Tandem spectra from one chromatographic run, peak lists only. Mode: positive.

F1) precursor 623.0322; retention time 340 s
#M/Z | Relative intensity
287.946 | 43
289.943 | 59
329.957 | 44
331.953 | 117
351.961 | 82
353.958 | 37
373.965 | 45
393.971 | 222
413.977 | 128
415.972 | 139
455.987 | 193
457.984 | 57
475.992 | 224
477.989 | 381
478.989 | 50
540.006 | 967
541.008 | 128
558.016 | 329
559.018 | 54
623.031 | 999

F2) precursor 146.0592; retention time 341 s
#M/Z | Relative intensity
109.066 | 40
117.056 | 999
118.064 | 907
119.066 | 243

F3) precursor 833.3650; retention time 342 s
#M/Z | Relative intensity
120.080 | 22
136.075 | 124
157.096 | 38
163.072 | 24
185.090 | 115
186.090 | 23
197.132 | 23
201.126 | 24
215.140 | 25
225.126 | 55
229.152 | 34
244.127 | 20
245.113 | 26
260.124 | 999
261.128 | 95
262.133 | 21
326.206 | 24
340.150 | 428
341.154 | 69
365.182 | 23
383.195 | 112
384.196 | 33
411.187 | 411
412.188 | 64
423.189 | 36
546.254 | 44
557.257 | 20
574.251 | 70

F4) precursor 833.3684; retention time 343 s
#M/Z | Relative intensity
136.075 | 80
163.070 | 66
183.144 | 48
185.092 | 157
215.143 | 98
225.123 | 80
229.153 | 146
230.113 | 65
240.112 | 57
242.111 | 70
244.132 | 140
245.121 | 84
260.124 | 999
261.124 | 171
340.152 | 324
341.150 | 101
365.173 | 57
369.219 | 50
383.188 | 236
384.188 | 57
411.186 | 443
412.195 | 78
423.186 | 119
428.211 | 47
439.288 | 54
509.277 | 48
546.252 | 53
574.251 | 83

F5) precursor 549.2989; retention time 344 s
#M/Z | Relative intensity
120.076 | 93
136.057 | 86
144.101 | 455
155.077 | 119
173.129 | 110
183.148 | 188
195.112 | 179
213.125 | 96
215.138 | 99
217.128 | 119
226.116 | 320
227.107 | 122
229.152 | 216
230.110 | 300
243.172 | 272
245.113 | 999
246.118 | 148
271.164 | 200
323.171 | 116
342.180 | 481
344.183 | 181
358.208 | 115
374.135 | 118
375.232 | 87
396.221 | 99
455.267 | 388
472.288 | 144
508.263 | 96

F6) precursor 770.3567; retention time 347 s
#M/Z | Relative intensity
102.052 | 28
136.074 | 37
172.060 | 26
183.151 | 25
197.127 | 43
203.102 | 82
212.103 | 24
213.087 | 66
227.105 | 24
229.155 | 73
230.113 | 999
231.118 | 125
245.127 | 25
329.098 | 323
329.185 | 61
330.098 | 68
330.183 | 30
340.154 | 97
344.183 | 30
411.191 | 35
414.186 | 110
415.188 | 53
442.181 | 312
443.184 | 83
445.230 | 32
453.218 | 26
541.252 | 65
542.253 | 28

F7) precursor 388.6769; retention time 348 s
#M/Z | Relative intensity
106.049 | 31
116.070 | 21
119.049 | 21
129.065 | 26
136.075 | 664
137.078 | 47
141.065 | 33
159.076 | 100
185.091 | 87
187.070 | 67
197.128 | 978
198.131 | 101
203.102 | 999
204.105 | 94
225.123 | 513
226.126 | 56
229.116 | 80
261.122 | 31
294.142 | 39
300.155 | 24
312.154 | 59
340.149 | 592
341.152 | 93
365.182 | 20
366.168 | 31
383.189 | 61

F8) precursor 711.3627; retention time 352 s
#M/Z | Relative intensity
120.078 | 119
183.147 | 127
187.106 | 141
197.127 | 114
212.106 | 144
212.142 | 135
215.139 | 107
217.082 | 114
226.115 | 210
227.105 | 130
229.154 | 710
230.117 | 202
244.131 | 151
245.111 | 121
323.169 | 184
331.165 | 242
344.179 | 108
391.237 | 113
419.225 | 114
428.214 | 999
429.219 | 240
440.249 | 238
441.256 | 113
600.320 | 108
673.337 | 147
698.382 | 229
699.385 | 111
709.319 | 477

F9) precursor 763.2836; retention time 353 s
#M/Z | Relative intensity
120.077 | 68
167.080 | 201
167.119 | 60
195.074 | 304
201.122 | 67
226.117 | 62
227.071 | 80
229.123 | 61
229.160 | 184
230.110 | 60
243.132 | 134
244.127 | 91
245.076 | 518
259.074 | 999
260.080 | 89
261.142 | 78
323.174 | 68
324.117 | 166
325.114 | 61
344.176 | 88
356.113 | 78
358.163 | 87
374.114 | 153
388.118 | 248
421.130 | 80
439.146 | 191
503.144 | 306
632.185 | 69

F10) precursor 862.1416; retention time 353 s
#M/Z | Relative intensity
136.074 | 74
183.148 | 36
185.091 | 39
193.079 | 35
229.154 | 47
230.113 | 63
244.128 | 64
245.114 | 372
246.115 | 92
254.117 | 60
290.134 | 999
291.137 | 120
340.152 | 68
342.176 | 32
383.196 | 118
411.189 | 359
412.191 | 66
453.197 | 75
453.238 | 66
546.255 | 69
574.251 | 200
576.263 | 30
583.327 | 95
584.329 | 35
638.357 | 52
725.379 | 55
827.430 | 80
828.430 | 37

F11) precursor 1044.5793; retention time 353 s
#M/Z | Relative intensity
136.073 | 41
229.156 | 55
230.156 | 45
245.113 | 999
246.116 | 179
342.183 | 47
344.185 | 85
355.161 | 56
373.169 | 86
374.173 | 44
427.272 | 52
437.182 | 41
440.240 | 46
455.256 | 65
465.238 | 45
486.249 | 50
508.282 | 40
555.340 | 48
583.322 | 284
584.329 | 169
602.262 | 57
638.345 | 45
682.391 | 62
798.327 | 45
827.430 | 381
828.427 | 168
829.429 | 81
927.484 | 55

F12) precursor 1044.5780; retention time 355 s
#M/Z | Relative intensity
191.072 | 36
204.086 | 121
229.158 | 62
245.113 | 999
246.118 | 68
308.192 | 60
342.185 | 74
344.172 | 62
355.154 | 77
356.149 | 40
360.188 | 37
373.176 | 131
374.188 | 36
410.139 | 36
440.245 | 69
455.277 | 73
472.296 | 35
514.281 | 47
555.324 | 40
583.325 | 174
584.226 | 37
584.324 | 67
585.323 | 48
682.392 | 41
769.355 | 66
827.425 | 249
828.433 | 162
829.437 | 49

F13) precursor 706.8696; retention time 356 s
#M/Z | Relative intensity
133.059 | 43
136.075 | 50
155.081 | 48
183.147 | 47
213.086 | 68
229.153 | 73
230.113 | 999
231.113 | 98
244.128 | 32
245.125 | 56
252.132 | 54
261.125 | 34
294.144 | 46
312.155 | 59
337.224 | 172
338.230 | 47
365.217 | 218
366.224 | 54
383.225 | 258
384.235 | 41
411.221 | 396
412.223 | 86
574.286 | 136
581.338 | 44
594.324 | 152
595.331 | 60
609.341 | 100
610.346 | 47

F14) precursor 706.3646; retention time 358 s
#M/Z | Relative intensity
136.076 | 76
183.146 | 195
212.108 | 64
213.085 | 122
229.155 | 252
230.113 | 999
231.115 | 139
244.127 | 125
252.134 | 139
266.147 | 84
284.167 | 63
294.146 | 68
312.154 | 104
337.226 | 359
365.219 | 240
366.225 | 62
383.227 | 319
384.229 | 95
395.195 | 62
399.201 | 105
411.225 | 331
412.227 | 150
574.285 | 128
594.318 | 175
595.333 | 127
609.351 | 190
610.338 | 62
644.009 | 115

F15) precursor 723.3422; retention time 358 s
#M/Z | Relative intensity
183.149 | 58
205.102 | 37
212.104 | 222
213.114 | 36
226.117 | 44
229.154 | 999
230.111 | 52
230.158 | 138
231.160 | 37
244.129 | 68
245.115 | 44
289.103 | 185
332.156 | 37
360.138 | 132
361.143 | 48
419.198 | 49
423.223 | 42
428.206 | 36
440.249 | 491
441.255 | 143
442.249 | 38
516.216 | 61
534.223 | 137
535.221 | 74
605.250 | 42
673.282 | 70
720.361 | 47
721.366 | 38

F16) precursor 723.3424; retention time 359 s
#M/Z | Relative intensity
146.079 | 69
184.106 | 77
212.102 | 283
213.102 | 48
229.154 | 999
230.114 | 44
230.156 | 98
244.134 | 37
245.115 | 53
261.109 | 40
289.103 | 155
309.148 | 60
314.151 | 47
343.195 | 63
360.141 | 209
419.195 | 46
423.225 | 46
440.249 | 301
441.258 | 55
516.214 | 50
526.216 | 49
534.217 | 216
535.220 | 63
605.253 | 50
619.298 | 36
647.303 | 81
720.367 | 46
721.369 | 37

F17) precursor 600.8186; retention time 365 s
#M/Z | Relative intensity
136.076 | 169
155.081 | 156
183.148 | 150
185.165 | 74
211.144 | 137
215.136 | 113
217.135 | 166
229.156 | 861
230.114 | 245
230.153 | 122
245.133 | 231
246.114 | 97
247.118 | 201
261.122 | 115
275.114 | 108
284.162 | 81
286.176 | 406
294.142 | 119
312.157 | 135
326.204 | 107
337.226 | 100
356.141 | 84
383.228 | 999
384.233 | 240
399.197 | 128
411.219 | 353
412.222 | 83
530.295 | 105

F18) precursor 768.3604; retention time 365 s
#M/Z | Relative intensity
120.079 | 61
169.131 | 71
184.112 | 56
187.106 | 65
197.126 | 52
203.101 | 76
212.102 | 236
223.119 | 55
227.102 | 100
229.155 | 999
230.113 | 131
230.157 | 84
244.131 | 712
245.130 | 148
264.135 | 63
343.192 | 91
344.191 | 82
361.125 | 62
379.135 | 152
422.245 | 52
424.249 | 85
440.248 | 471
441.250 | 88
450.173 | 109
523.304 | 59
534.220 | 89
583.334 | 71
647.316 | 60

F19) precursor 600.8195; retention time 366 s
#M/Z | Relative intensity
120.077 | 92
136.074 | 185
155.081 | 59
183.149 | 130
185.162 | 75
201.120 | 59
211.144 | 208
217.131 | 172
218.137 | 60
229.155 | 999
230.112 | 95
230.152 | 66
240.168 | 79
245.130 | 320
246.145 | 63
247.122 | 114
273.135 | 64
286.174 | 94
294.145 | 99
312.157 | 111
337.215 | 127
356.147 | 63
360.191 | 97
383.228 | 758
384.229 | 188
399.203 | 86
411.224 | 152
530.294 | 86

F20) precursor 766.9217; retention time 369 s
#M/Z | Relative intensity
169.132 | 203
199.109 | 91
227.102 | 221
229.118 | 126
229.153 | 178
244.128 | 130
245.122 | 97
247.133 | 123
296.196 | 109
310.146 | 169
344.181 | 999
345.184 | 163
381.212 | 303
382.220 | 92
409.209 | 687
410.207 | 143
440.249 | 103
455.266 | 187
472.292 | 92
480.279 | 247
481.285 | 73
508.276 | 979
509.277 | 271
555.336 | 109
583.323 | 571
584.327 | 221
607.343 | 287
608.351 | 112

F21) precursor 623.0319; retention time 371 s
#M/Z | Relative intensity
269.937 | 46
287.947 | 51
289.943 | 83
290.927 | 38
291.941 | 45
329.958 | 42
331.954 | 116
333.949 | 48
351.960 | 81
352.942 | 36
353.956 | 54
371.969 | 36
373.964 | 52
393.971 | 246
395.967 | 44
411.980 | 38
413.976 | 189
415.973 | 136
455.987 | 199
457.986 | 68
475.993 | 242
477.989 | 406
478.987 | 45
540.006 | 999
541.008 | 120
558.016 | 334
559.019 | 50
623.032 | 919

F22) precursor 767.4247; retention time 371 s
#M/Z | Relative intensity
199.107 | 90
227.103 | 473
229.152 | 144
230.113 | 141
244.126 | 148
245.114 | 110
296.195 | 83
310.139 | 172
342.182 | 111
344.182 | 999
345.187 | 192
360.198 | 98
381.213 | 327
409.207 | 541
410.207 | 182
455.257 | 155
456.266 | 83
480.282 | 225
508.275 | 549
509.282 | 179
510.284 | 107
523.252 | 107
555.332 | 108
583.325 | 501
584.320 | 134
585.320 | 88
607.347 | 300
682.392 | 128

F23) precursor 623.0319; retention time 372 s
#M/Z | Relative intensity
269.939 | 49
289.945 | 61
291.937 | 37
331.954 | 108
333.949 | 44
349.964 | 38
351.959 | 83
353.956 | 40
373.966 | 38
393.971 | 222
395.966 | 44
413.975 | 132
415.973 | 151
455.989 | 187
457.984 | 58
475.993 | 218
477.989 | 411
478.992 | 53
540.006 | 999
541.009 | 126
558.017 | 353
559.019 | 37
623.031 | 954

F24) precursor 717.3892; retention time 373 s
#M/Z | Relative intensity
169.134 | 65
229.153 | 118
230.113 | 70
242.150 | 42
245.112 | 999
246.116 | 107
296.194 | 93
310.139 | 161
332.140 | 90
342.181 | 71
355.164 | 64
356.145 | 43
381.211 | 154
382.214 | 63
409.207 | 451
410.212 | 136
455.263 | 101
456.265 | 55
472.291 | 46
480.279 | 114
508.276 | 324
509.277 | 110
555.325 | 59
583.325 | 357
584.321 | 115
585.328 | 46
607.345 | 107
608.351 | 81

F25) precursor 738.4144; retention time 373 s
#M/Z | Relative intensity
120.080 | 150
167.083 | 104
169.136 | 94
212.101 | 219
226.151 | 150
228.133 | 113
229.152 | 999
230.118 | 198
230.159 | 186
244.130 | 164
245.116 | 254
255.152 | 113
308.192 | 98
326.201 | 108
344.180 | 467
360.187 | 102
371.159 | 112
409.201 | 127
440.247 | 320
441.251 | 143
455.262 | 106
486.255 | 100
508.273 | 120
534.217 | 123
567.203 | 100
583.325 | 165
622.018 | 122
736.341 | 134

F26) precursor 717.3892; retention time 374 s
#M/Z | Relative intensity
148.058 | 96
169.133 | 203
209.090 | 52
229.155 | 81
242.149 | 40
244.133 | 72
245.114 | 999
246.113 | 91
292.132 | 48
310.141 | 118
332.143 | 92
342.185 | 52
355.163 | 47
381.213 | 134
409.209 | 332
410.211 | 79
427.268 | 60
455.260 | 114
456.268 | 54
480.286 | 137
508.277 | 387
509.277 | 95
555.332 | 50
583.325 | 336
584.327 | 141
607.348 | 103
608.344 | 50
682.383 | 58

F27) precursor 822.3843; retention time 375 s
#M/Z | Relative intensity
147.079 | 91
147.115 | 94
212.103 | 454
213.087 | 266
215.136 | 183
217.079 | 92
226.117 | 98
229.153 | 999
230.107 | 146
230.155 | 168
244.128 | 150
245.113 | 99
284.121 | 206
344.174 | 146
385.241 | 100
440.250 | 667
441.257 | 237
473.168 | 92
487.181 | 210
491.177 | 263
492.186 | 88
516.199 | 95
534.216 | 206
535.224 | 97
550.297 | 102
558.225 | 216
563.212 | 109
647.309 | 140

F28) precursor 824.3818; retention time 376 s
#M/Z | Relative intensity
212.101 | 112
229.155 | 999
230.122 | 68
230.158 | 153
244.131 | 125
247.113 | 88
284.124 | 194
288.118 | 65
344.187 | 77
358.137 | 62
376.150 | 101
419.185 | 87
440.250 | 441
441.248 | 132
463.183 | 66
473.172 | 99
487.189 | 103
491.175 | 454
492.173 | 105
516.206 | 92
534.219 | 180
535.218 | 70
558.202 | 81
562.214 | 310
563.218 | 88
647.300 | 142
648.317 | 68
822.364 | 65

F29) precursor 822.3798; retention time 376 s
#M/Z | Relative intensity
212.102 | 188
213.085 | 64
217.080 | 75
229.154 | 999
230.114 | 102
230.155 | 136
244.128 | 94
245.118 | 101
288.117 | 68
343.194 | 88
358.139 | 66
376.150 | 123
419.192 | 76
427.160 | 81
437.200 | 77
440.248 | 498
441.262 | 130
442.254 | 53
445.172 | 52
473.168 | 215
487.179 | 65
491.175 | 380
492.182 | 87
534.226 | 190
562.217 | 247
563.214 | 87
607.298 | 53
647.304 | 143

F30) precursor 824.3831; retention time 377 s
#M/Z | Relative intensity
212.103 | 117
217.080 | 149
229.154 | 999
230.110 | 62
230.159 | 85
245.109 | 55
275.105 | 85
288.118 | 105
314.147 | 62
332.158 | 49
343.196 | 48
344.183 | 85
358.143 | 50
376.149 | 98
440.250 | 376
441.253 | 127
452.172 | 49
473.167 | 126
474.161 | 61
491.176 | 360
492.184 | 74
493.185 | 56
516.203 | 48
534.219 | 175
535.222 | 58
562.211 | 255
563.210 | 100
647.312 | 84

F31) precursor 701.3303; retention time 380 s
#M/Z | Relative intensity
136.077 | 62
185.091 | 59
197.124 | 75
211.144 | 67
212.101 | 149
217.120 | 73
227.063 | 78
229.155 | 999
230.116 | 108
231.159 | 81
244.134 | 84
245.077 | 288
245.113 | 69
283.133 | 61
288.122 | 59
316.116 | 269
317.111 | 60
332.145 | 141
396.182 | 71
399.194 | 65
440.244 | 140
482.186 | 73
534.221 | 162
535.215 | 69
629.302 | 76
644.005 | 106
647.301 | 106
699.290 | 72

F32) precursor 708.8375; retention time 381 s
#M/Z | Relative intensity
116.070 | 43
183.143 | 46
212.102 | 154
226.125 | 44
229.153 | 999
230.113 | 61
230.150 | 49
241.080 | 296
242.086 | 43
244.128 | 87
245.112 | 58
259.092 | 150
260.088 | 61
302.134 | 60
330.125 | 117
406.192 | 57
427.178 | 47
440.248 | 347
441.251 | 53
442.244 | 45
498.201 | 66
516.210 | 64
534.216 | 138
619.304 | 45
620.334 | 42
647.314 | 119
706.324 | 46
707.319 | 111

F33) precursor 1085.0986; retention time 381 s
#M/Z | Relative intensity
199.105 | 54
227.104 | 50
229.145 | 45
244.132 | 54
245.114 | 132
344.181 | 999
345.184 | 156
346.182 | 50
409.243 | 92
456.266 | 43
472.240 | 92
473.242 | 78
519.298 | 41
521.271 | 50
583.324 | 274
584.323 | 48
621.356 | 41
638.338 | 145
639.356 | 59
828.440 | 43
848.460 | 45
849.460 | 71
926.493 | 423
927.500 | 163
928.508 | 45
1025.560 | 53
1032.617 | 148
1033.606 | 63

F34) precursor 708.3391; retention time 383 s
#M/Z | Relative intensity
183.150 | 53
184.107 | 54
212.102 | 96
217.087 | 58
229.156 | 999
230.117 | 81
230.158 | 82
241.082 | 332
245.112 | 57
259.091 | 179
260.089 | 63
288.120 | 59
302.135 | 134
309.149 | 50
314.145 | 62
316.191 | 43
326.177 | 43
330.132 | 195
389.142 | 49
440.250 | 171
441.247 | 37
516.207 | 54
529.217 | 37
534.229 | 127
535.235 | 38
622.031 | 41
629.298 | 40
647.300 | 47

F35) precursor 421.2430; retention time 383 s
#M/Z | Relative intensity
95.063 | 52
102.056 | 52
116.067 | 48
124.041 | 70
124.083 | 52
130.073 | 49
136.078 | 76
151.122 | 825
152.124 | 174
158.062 | 48
173.097 | 75
178.061 | 57
179.117 | 223
184.108 | 65
189.007 | 57
193.090 | 56
207.113 | 999
208.119 | 145
210.114 | 52
215.138 | 389
216.053 | 78
216.143 | 94
243.994 | 70
284.139 | 58
304.112 | 50
322.136 | 103
400.166 | 51
405.242 | 49

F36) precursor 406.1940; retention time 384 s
#M/Z | Relative intensity
102.052 | 51
138.048 | 46
144.083 | 43
153.039 | 53
155.079 | 44
171.011 | 63
181.100 | 52
192.953 | 43
198.095 | 52
202.818 | 43
210.073 | 93
211.147 | 46
219.081 | 69
228.160 | 44
229.103 | 46
237.125 | 84
239.080 | 66
241.112 | 61
250.162 | 44
261.119 | 68
280.281 | 45
294.141 | 43
307.076 | 53
307.125 | 999
308.130 | 152
360.202 | 54
363.174 | 53
406.196 | 567

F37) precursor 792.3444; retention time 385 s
#M/Z | Relative intensity
136.073 | 44
183.148 | 48
203.100 | 452
212.099 | 77
215.136 | 94
218.134 | 109
227.102 | 49
229.152 | 94
230.111 | 50
230.159 | 79
237.117 | 60
244.125 | 108
245.117 | 52
307.124 | 107
332.152 | 66
338.135 | 66
340.145 | 79
344.181 | 48
353.143 | 46
366.161 | 44
406.193 | 999
407.196 | 314
408.078 | 49
409.171 | 240
545.208 | 52
605.261 | 74
678.295 | 55
792.348 | 45

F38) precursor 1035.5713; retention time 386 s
#M/Z | Relative intensity
215.143 | 46
244.130 | 73
245.113 | 999
246.115 | 207
247.122 | 47
344.181 | 62
346.195 | 46
356.148 | 87
373.172 | 119
383.198 | 41
384.207 | 45
406.199 | 82
409.239 | 82
440.238 | 47
519.291 | 64
583.330 | 192
584.337 | 66
620.346 | 43
638.352 | 81
823.400 | 52
827.426 | 275
828.429 | 156
829.415 | 48
848.467 | 89
849.542 | 47
927.493 | 47
1032.596 | 99
1033.602 | 101

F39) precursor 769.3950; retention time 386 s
#M/Z | Relative intensity
168.061 | 64
169.135 | 90
185.099 | 72
215.140 | 188
217.119 | 59
229.153 | 999
239.140 | 78
244.125 | 72
245.112 | 153
267.139 | 97
274.139 | 64
293.096 | 64
307.125 | 79
312.053 | 60
316.139 | 63
329.098 | 238
339.162 | 66
344.197 | 59
360.190 | 71
386.166 | 59
406.192 | 595
407.197 | 111
413.191 | 65
414.188 | 126
442.186 | 263
608.719 | 61
622.038 | 64
767.348 | 83

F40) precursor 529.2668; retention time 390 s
#M/Z | Relative intensity
130.064 | 75
155.082 | 34
156.071 | 22
227.118 | 891
228.121 | 166
229.155 | 160
255.113 | 999
256.117 | 215
257.120 | 22
283.109 | 250
284.110 | 82

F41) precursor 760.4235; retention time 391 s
#M/Z | Relative intensity
140.122 | 28
147.077 | 28
167.079 | 36
211.144 | 28
215.142 | 33
226.112 | 34
227.102 | 71
229.155 | 128
230.116 | 34
244.128 | 999
245.127 | 92
249.129 | 27
263.150 | 29
265.188 | 54
279.137 | 33
293.185 | 386
294.185 | 90
296.163 | 32
309.114 | 39
321.180 | 401
322.188 | 114
344.181 | 65
418.234 | 102
419.238 | 54
489.304 | 67
517.292 | 80
518.298 | 32
713.404 | 31

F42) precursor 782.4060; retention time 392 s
#M/Z | Relative intensity
143.077 | 34
208.062 | 38
212.102 | 40
213.083 | 33
226.117 | 39
227.103 | 53
229.157 | 62
230.116 | 75
231.098 | 33
241.084 | 34
244.128 | 54
256.134 | 32
285.090 | 33
286.178 | 41
342.181 | 34
344.180 | 41
354.155 | 32
409.257 | 35
511.304 | 33
636.333 | 37
638.351 | 41
654.340 | 155
655.335 | 49
737.380 | 73
738.380 | 78
739.398 | 41
766.394 | 41
782.406 | 999

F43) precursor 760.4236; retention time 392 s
#M/Z | Relative intensity
147.075 | 72
227.105 | 66
229.155 | 123
230.109 | 42
244.129 | 999
245.130 | 79
255.096 | 43
265.193 | 107
266.193 | 46
293.183 | 386
294.187 | 111
312.156 | 58
321.183 | 209
322.186 | 47
344.185 | 87
387.188 | 39
408.176 | 50
418.234 | 163
419.230 | 72
420.247 | 38
422.236 | 41
479.712 | 37
489.304 | 55
517.305 | 129
531.264 | 39
580.805 | 38
583.322 | 49
663.228 | 45

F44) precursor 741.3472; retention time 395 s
#M/Z | Relative intensity
136.060 | 70
187.071 | 61
197.120 | 88
211.152 | 86
212.103 | 232
216.108 | 75
227.102 | 92
229.155 | 999
244.130 | 139
245.106 | 107
254.151 | 67
261.129 | 61
285.130 | 64
302.124 | 89
303.144 | 68
325.100 | 90
343.199 | 64
344.181 | 179
345.181 | 124
354.171 | 61
418.134 | 79
440.253 | 157
534.222 | 78
552.218 | 75
562.211 | 66
588.311 | 67
638.302 | 74
739.283 | 107

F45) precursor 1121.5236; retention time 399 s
#M/Z | Relative intensity
120.064 | 37
229.162 | 84
244.130 | 67
245.093 | 40
247.120 | 36
282.136 | 39
307.116 | 57
324.117 | 39
337.224 | 89
344.182 | 182
345.200 | 43
365.225 | 67
366.226 | 56
440.250 | 53
583.321 | 67
594.320 | 102
595.346 | 45
596.324 | 40
599.231 | 43
663.356 | 42
670.295 | 46
691.364 | 50
739.259 | 43
739.300 | 48
926.492 | 68
1104.502 | 118
1105.491 | 70
1121.524 | 999

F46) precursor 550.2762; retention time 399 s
#M/Z | Relative intensity
127.090 | 81
155.083 | 194
159.090 | 63
182.054 | 57
183.147 | 360
184.145 | 76
213.086 | 260
214.083 | 56
229.152 | 86
230.113 | 999
231.113 | 111
232.115 | 74
236.144 | 59
240.177 | 91
245.133 | 73
252.134 | 374
253.138 | 56
309.140 | 221
313.152 | 61
331.157 | 63
337.224 | 398
338.223 | 99
359.161 | 307
360.161 | 89
365.220 | 329
366.222 | 78
380.672 | 59
494.008 | 79

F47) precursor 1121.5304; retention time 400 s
#M/Z | Relative intensity
129.102 | 55
157.083 | 42
169.134 | 39
230.115 | 60
245.068 | 39
245.112 | 104
344.183 | 151
345.185 | 77
353.152 | 39
361.192 | 58
365.218 | 85
367.268 | 41
442.326 | 40
458.013 | 40
532.240 | 44
583.322 | 87
594.320 | 200
595.333 | 63
664.241 | 41
680.380 | 41
827.425 | 42
926.489 | 80
1012.988 | 40
1036.044 | 40
1104.469 | 49
1104.529 | 61
1105.492 | 55
1121.533 | 999

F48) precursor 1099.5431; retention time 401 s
#M/Z | Relative intensity
183.150 | 132
204.081 | 67
211.143 | 62
227.100 | 177
230.116 | 359
244.135 | 66
245.119 | 100
252.136 | 70
261.125 | 63
337.223 | 940
338.227 | 77
344.186 | 86
359.161 | 264
360.168 | 114
365.219 | 856
366.219 | 141
370.123 | 63
414.231 | 86
440.251 | 118
506.225 | 67
556.342 | 65
577.297 | 100
583.332 | 162
594.321 | 999
595.329 | 196
596.320 | 67
739.293 | 61
871.484 | 60

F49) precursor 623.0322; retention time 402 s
#M/Z | Relative intensity
289.944 | 81
290.929 | 43
329.958 | 46
331.953 | 116
333.951 | 34
351.960 | 88
353.956 | 48
373.963 | 42
391.977 | 35
393.970 | 206
395.968 | 43
413.977 | 153
415.972 | 140
455.987 | 212
457.985 | 62
475.993 | 226
477.989 | 384
478.994 | 45
540.006 | 995
541.009 | 111
558.017 | 308
559.020 | 39
623.032 | 999

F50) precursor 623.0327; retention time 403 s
#M/Z | Relative intensity
269.937 | 42
274.932 | 37
287.949 | 47
289.943 | 75
290.927 | 55
329.959 | 53
331.954 | 138
333.951 | 39
351.959 | 94
353.954 | 46
373.966 | 58
393.970 | 255
395.968 | 45
411.979 | 37
413.979 | 159
415.973 | 150
455.987 | 213
457.985 | 61
475.994 | 255
477.989 | 409
478.986 | 40
540.006 | 999
541.009 | 125
558.017 | 369
623.031 | 943

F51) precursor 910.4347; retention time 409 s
#M/Z | Relative intensity
118.085 | 24
133.063 | 20
152.065 | 20
183.155 | 36
226.119 | 22
227.102 | 41
229.156 | 19
241.028 | 21
244.133 | 88
300.148 | 27
308.194 | 29
313.129 | 20
344.173 | 28
384.232 | 25
405.203 | 35
425.189 | 19
455.177 | 24
536.195 | 19
536.232 | 20
583.331 | 24
626.223 | 21
649.341 | 28
650.338 | 24
681.286 | 26
691.186 | 20
797.353 | 89
798.348 | 67
910.430 | 999

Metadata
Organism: Staphylococcus aureus
Instrument: maXis
Treatment: monoculture
Material: culture supernatant
Extract: methanol-water (4:1)
Strain: JE2
Time: day 8
Medium: BHI broth, anaerobic
Study: C.acnes and S.aureus BHI coculture
Repository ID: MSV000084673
